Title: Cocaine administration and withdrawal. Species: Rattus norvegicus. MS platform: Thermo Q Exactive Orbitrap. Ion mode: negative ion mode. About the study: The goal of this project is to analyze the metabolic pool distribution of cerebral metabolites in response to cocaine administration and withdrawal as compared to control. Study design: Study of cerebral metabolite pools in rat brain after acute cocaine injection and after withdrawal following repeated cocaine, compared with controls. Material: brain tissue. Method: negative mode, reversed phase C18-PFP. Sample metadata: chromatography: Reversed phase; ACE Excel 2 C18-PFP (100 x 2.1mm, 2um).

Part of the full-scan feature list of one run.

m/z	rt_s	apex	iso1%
340.4	314	1.5e4	-
559.5	314	1.3e4	-
524.9	314	1.3e4	-
842.5	314	1.0e4	-
135.0	314	6.5e3	-
584.4	314	6.2e3	-
576.3	314	5.8e3	-
568.6	315	4.2e4	-
441.3	315	4.0e4	28
633.4	315	3.1e4	-
447.8	315	2.9e4	-
285.3	315	2.6e4	-
157.2	315	2.6e4	-
377.3	315	2.4e4	-
941.2	315	2.4e4	-
549.1	315	2.4e4	-
517.2	315	2.2e4	-
792.4	315	2.0e4	-
464.5	315	1.7e4	-
653.2	315	1.6e4	59
486.5	315	1.6e4	-
750.4	315	1.6e4	-
773.7	315	1.6e4	-
284.4	315	1.6e4	-
561.0	315	1.2e4	-
367.5	315	1.2e4	-
338.3	315	1.2e4	-
702.6	315	1.2e4	-
913.5	315	1.2e4	-
453.1	315	1.0e4	-
674.0	315	9.5e3	-
643.6	315	9.2e3	-
828.7	315	9.1e3	-
613.2	315	8.7e3	-
585.3	315	6.8e3	-
678.3	315	6.6e3	-
545.2	315	6.1e3	-
364.9	315	3.9e4	19
319.2	315	3.2e4	-
373.1	315	2.9e4	-
321.2	315	2.8e4	-
902.7	315	2.7e4	-
863.4	315	2.4e4	-
878.3	315	2.4e4	64
939.1	315	2.1e4	-
317.3	315	2.1e4	-
448.8	315	2.1e4	-
686.9	315	2.0e4	-
598.7	315	1.8e4	-
760.4	315	1.7e4	-
965.5	315	1.6e4	-
379.4	315	1.5e4	-
527.5	315	1.2e4	-
745.0	315	1.1e4	-
513.4	315	1.1e4	-
859.9	315	1.0e4	-
845.4	315	9.7e3	-
979.3	315	9.3e3	-
637.3	315	7.3e3	-
720.5	315	7.3e3	-
472.4	315	7.2e3	-
867.3	315	6.8e3	-
579.5	315	5.8e3	-
293.2	315	3.9e4	-
446.5	315	2.9e4	-
567.4	315	2.0e4	-
687.5	315	1.9e4	-
347.2	315	1.5e4	-
473.4	315	1.5e4	-
521.3	315	1.2e4	-
740.4	315	9.6e3	-
85.0	315	9.4e3	-
846.5	315	9.0e3	-
803.5	315	6.1e3	-
851.8	315	6.1e3	-
716.5	316	2.8e4	-
915.3	316	2.4e4	69
184.1	316	1.8e4	-
715.8	316	1.7e4	-
429.3	316	1.6e4	-
411.5	316	1.5e4	-
718.5	316	1.2e4	-
357.2	316	1.2e4	-
912.7	316	1.0e4	-
767.1	316	9.8e3	-
221.3	316	9.3e3	-
886.4	316	9.2e3	-
459.5	316	9.1e3	-
523.4	316	9.1e3	-
804.7	316	6.4e3	-
359.2	316	3.1e4	-
383.1	316	2.0e4	-
537.6	316	2.0e4	-
914.1	316	1.9e4	-
360.3	316	1.8e4	-
950.1	316	1.6e4	-
748.4	316	1.3e4	-
538.7	316	1.3e4	-
898.0	316	9.7e3	-
477.4	316	7.4e3	-
525.6	316	6.1e3	-
589.9	316	6.0e3	-
645.4	316	3.1e4	-
862.1	316	2.7e4	-
877.3	316	2.0e4	-
927.5	316	2.0e4	-
811.6	316	1.9e4	-
739.0	316	1.4e4	-
323.3	316	1.4e4	-
698.5	316	1.3e4	-
309.3	316	1.3e4	-
307.2	316	1.3e4	-
382.4	316	1.1e4	-
550.5	316	1.1e4	-
973.0	316	1.1e4	-
622.3	316	9.2e3	-
458.2	316	8.3e3	-
737.4	316	6.1e3	-
682.2	317	4.1e4	-
395.1	317	4.1e4	25
875.2	317	3.6e4	-
257.3	317	2.4e4	-
722.9	317	2.2e4	-
324.6	317	1.5e4	-
502.4	317	1.5e4	-
847.9	317	1.4e4	-
953.2	317	1.3e4	-
968.2	317	1.3e4	-
728.3	317	1.2e4	-
658.2	317	1.2e4	-
408.3	317	1.0e4	-
982.2	317	8.9e3	-
742.6	317	8.6e3	-
623.7	317	7.9e3	-
951.2	317	3.9e4	-
502.8	317	3.5e4	-
285.0	317	2.7e4	-
491.3	317	2.6e4	-
639.2	317	2.5e4	-
541.5	317	1.5e4	-
351.3	317	1.4e4	-
670.5	317	1.4e4	-
564.7	317	1.3e4	-
673.3	317	1.2e4	-
635.9	317	1.1e4	-
185.0	317	1.1e4	-
113.0	317	9.2e3	-
693.4	317	8.1e3	-
165.0	317	7.7e3	-
823.5	317	5.7e3	-
470.2	317	3.7e4	-
517.6	317	3.0e4	-
658.8	317	2.9e4	-
906.2	317	2.5e4	-
942.2	317	2.1e4	-
298.2	317	1.7e4	-
630.8	317	1.5e4	-
698.9	317	1.4e4	-
674.7	317	1.3e4	-
873.6	317	1.1e4	-
367.1	317	9.2e3	-
677.4	317	9.2e3	-
615.2	318	3.7e4	-
466.9	318	2.9e4	-
651.3	318	2.8e4	-
559.7	318	2.5e4	-
656.8	318	1.8e4	-
805.9	318	1.1e4	-
813.5	318	9.6e3	-
939.4	318	4.1e4	-
917.2	318	3.6e4	-
634.7	318	2.6e4	-
449.2	318	2.1e4	-
974.4	318	1.6e4	-
337.2	318	1.5e4	-
613.0	318	1.4e4	-
749.1	318	1.2e4	-
479.9	319	3.7e4	-
375.1	319	3.2e4	-
582.2	319	3.0e4	-
646.8	319	2.3e4	-
471.5	319	1.9e4	-
862.9	319	1.7e4	-
643.1	319	2.5e4	-
863.8	319	2.3e4	-
171.2	319	1.8e4	-
314.1	319	1.4e4	-
536.6	319	3.9e4	-
369.2	319	3.3e4	-
943.5	320	4.3e4	-
685.4	320	3.9e4	-
874.6	320	3.7e4	-
951.7	320	3.4e4	-
492.2	320	3.2e4	-
695.1	320	1.5e4	-
403.3	320	3.2e4	-
920.4	321	3.9e4	-
88.8	321	3.9e4	-
657.2	321	2.8e4	-
271.4	321	3.6e4	-
